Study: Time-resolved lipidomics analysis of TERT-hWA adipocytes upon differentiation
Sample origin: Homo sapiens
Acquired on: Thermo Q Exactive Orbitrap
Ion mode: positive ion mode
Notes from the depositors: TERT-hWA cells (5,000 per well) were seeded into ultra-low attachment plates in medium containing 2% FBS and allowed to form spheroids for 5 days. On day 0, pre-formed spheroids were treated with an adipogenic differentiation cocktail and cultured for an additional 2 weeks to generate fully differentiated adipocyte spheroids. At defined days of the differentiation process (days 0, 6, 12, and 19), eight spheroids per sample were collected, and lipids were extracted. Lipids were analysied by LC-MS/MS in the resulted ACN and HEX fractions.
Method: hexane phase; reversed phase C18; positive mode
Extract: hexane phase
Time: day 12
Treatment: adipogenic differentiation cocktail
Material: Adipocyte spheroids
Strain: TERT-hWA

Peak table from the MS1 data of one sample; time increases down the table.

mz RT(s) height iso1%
279.1941 1810 4.2e4 -
305.2529 1813 1.4e5 -
585.4498 1813 5.9e4 -
434.7807 1813 5.5e4 -
368.4254 1813 5.3e4 -
281.2108 1813 5.0e4 -
338.3419 1813 4.8e4 -
470.3335 1813 4.6e4 -
402.8248 1815 9.4e4 -
285.2983 1815 6.5e4 -
325.1627 1815 6.0e4 -
319.2845 1815 5.8e4 -
483.8659 1815 5.2e4 -
362.2162 1815 5.0e4 -
309.1313 1815 4.6e4 -
702.5363 1815 4.5e4 -
577.5394 1815 4.4e4 -
416.3740 1815 4.2e4 -
329.1576 1818 8.0e4 -
357.9193 1818 7.6e4 -
255.1208 1818 6.3e4 -
432.2812 1818 4.9e4 -
341.2668 1818 4.6e4 -
300.2536 1818 4.2e4 -
328.0118 1821 2.1e5 -
356.3891 1821 4.9e4 -
497.8312 1821 4.5e4 -
512.4164 1823 2.6e5 -
400.2335 1823 7.5e4 -
415.8778 1823 5.0e4 -
330.2640 1826 5.7e4 -
427.8470 1828 9.1e4 -
274.1885 1828 5.7e4 -
327.1786 1828 4.9e4 -
300.2020 1831 1.3e5 -
283.1519 1834 9.5e4 -
287.1474 1834 5.3e4 -
295.2632 1834 5.0e4 -
553.1984 1834 4.8e4 -
368.2647 1836 5.2e4 -
773.2755 1836 5.0e4 -
832.2420 1836 4.6e4 -
499.9056 1836 4.3e4 -
295.1897 1836 4.2e4 -
337.2354 1839 8.3e4 -
363.2313 1839 5.6e4 -
290.1602 1839 4.4e4 -
327.1418 1844 8.5e4 -
286.2016 1844 5.8e4 -
269.1363 1847 1.4e5 -
469.3297 1847 1.3e5 -
462.1471 1847 8.8e4 -
332.9993 1847 8.7e4 -
497.3980 1847 7.8e4 -
268.1756 1847 6.5e4 -
493.4448 1847 5.7e4 -
257.1749 1847 5.1e4 -
252.9975 1850 1.1e5 -
267.1206 1850 1.1e5 -
437.3464 1850 6.4e4 -
369.8881 1852 1.7e5 -
395.3564 1852 1.2e5 -
301.9006 1852 1.2e5 -
283.2264 1852 7.0e4 -
298.2459 1852 5.8e4 -
307.1892 1852 5.1e4 -
416.3740 1852 4.5e4 -
355.2819 1855 6.4e4 -
414.1836 1855 5.6e4 -
454.2934 1855 5.0e4 -
702.5370 1855 4.4e4 -
554.4632 1858 3.0e5 -
251.1629 1858 1.1e5 -
485.3598 1858 5.0e4 -
341.2671 1858 4.5e4 -
369.1889 1860 5.6e4 -
326.3419 1860 5.4e4 -
253.1418 1863 8.1e4 -
470.3333 1863 4.2e4 -
345.8979 1863 4.0e4 -
267.1723 1866 3.1e5 -
285.1312 1866 9.2e4 -
464.2929 1866 5.7e4 -
284.2222 1866 5.6e4 -
592.8213 1866 4.3e4 -
325.2924 1866 4.2e4 -
308.9405 1868 8.4e4 -
430.2441 1868 8.0e4 -
309.1312 1868 5.5e4 -
302.1964 1871 1.8e5 -
378.2127 1871 6.0e4 -
415.8778 1871 4.4e4 -
274.1885 1873 5.6e4 -
402.3582 1873 5.2e4 -
293.1362 1873 4.3e4 -
261.2428 1876 1.0e5 -
442.3028 1876 9.1e4 -
628.4999 1876 8.9e4 -
308.2072 1876 6.4e4 -
283.1755 1876 6.2e4 -
468.8727 1876 6.0e4 -
305.1722 1876 5.2e4 -
702.5367 1876 5.2e4 -
773.2753 1876 5.0e4 -
313.1621 1879 9.4e4 -
463.1313 1879 5.2e4 -
820.7387 1879 5.1e4 -
273.1849 1881 2.7e5 -
400.2975 1881 8.7e4 -
432.2812 1881 5.0e4 -
257.2113 1881 4.8e4 -
330.0088 1884 2.1e5 -
312.3264 1884 1.1e5 -
265.1421 1884 7.5e4 -
400.8847 1884 6.0e4 -
429.8439 1884 6.0e4 -
313.3660 1887 1.5e5 -
292.2848 1887 1.3e5 -
429.2616 1887 7.9e4 -
563.8220 1887 6.2e4 -
498.4006 1887 5.5e4 -
332.3314 1887 5.2e4 -
538.1450 1887 4.9e4 -
255.1957 1889 9.5e4 -
478.1788 1889 7.9e4 -
425.9069 1889 7.9e4 -
317.1941 1889 5.1e4 -
368.4255 1889 4.3e4 -
398.8879 1892 1.8e5 -
295.1156 1892 6.0e4 -
568.3254 1892 5.4e4 -
331.2232 1895 9.2e4 -
422.2900 1895 5.3e4 -
701.2557 1895 5.1e4 -
520.4373 1895 5.1e4 -
369.1890 1895 4.7e4 -
538.8004 1897 6.7e4 -
297.2791 1897 5.6e4 -
553.1982 1897 5.1e4 -
271.1155 1900 1.3e5 -
371.1014 1900 5.2e4 -
416.3740 1900 4.4e4 -
344.8660 1903 1.5e5 -
573.8506 1903 1.2e5 -
685.4364 1905 1.9e5 -
336.1289 1905 1.7e5 -
311.1470 1905 9.1e4 -
363.3108 1905 5.5e4 -
273.9423 1905 4.6e4 -
290.9524 1905 4.2e4 -
592.8210 1905 4.1e4 -
552.1975 1908 1.0e5 -
548.3758 1908 5.2e4 -
317.1360 1908 5.0e4 -
320.2434 1908 5.0e4 -
307.2247 1908 4.7e4 -
291.9623 1908 4.2e4 -
391.2583 1908 3.8e4 -
631.8097 1911 5.9e4 -
309.1677 1911 5.7e4 -
434.7807 1911 5.3e4 -
429.3193 1911 5.1e4 -
385.2923 1911 4.5e4 -
666.6881 1911 4.4e4 -
391.1076 1913 8.5e4 -
606.7877 1913 5.4e4 -
560.5215 1913 5.2e4 -
274.1885 1913 5.1e4 -
505.8636 1916 1.6e5 -
750.7942 1916 8.1e4 -
415.3168 1916 5.3e4 -
754.3380 1916 5.2e4 -
300.2169 1916 4.5e4 -
284.9104 1919 2.9e5 -
342.8690 1919 2.2e5 -
470.8126 1919 7.8e4 -
394.3014 1919 7.7e4 -
335.2560 1919 6.1e4 -
316.2120 1919 5.9e4 -
257.1749 1919 4.6e4 -
480.8413 1921 1.5e5 -
385.2353 1921 7.4e4 -
604.7904 1921 6.3e4 -
352.2340 1921 5.4e4 -
463.1314 1921 5.2e4 -
481.2847 1924 9.5e4 -
276.8787 1924 9.5e4 -
684.8038 1924 6.9e4 -
536.8035 1924 6.5e4 -
297.1313 1924 5.9e4 -
356.2794 1926 1.3e5 -
299.1469 1926 1.3e5 -
425.2153 1926 1.1e5 -
602.8505 1926 1.0e5 -
686.4399 1926 9.2e4 -
295.1518 1926 6.5e4 -
588.5528 1926 5.9e4 -
325.1992 1926 5.9e4 -
585.3763 1926 5.3e4 -
291.1940 1926 5.0e4 -
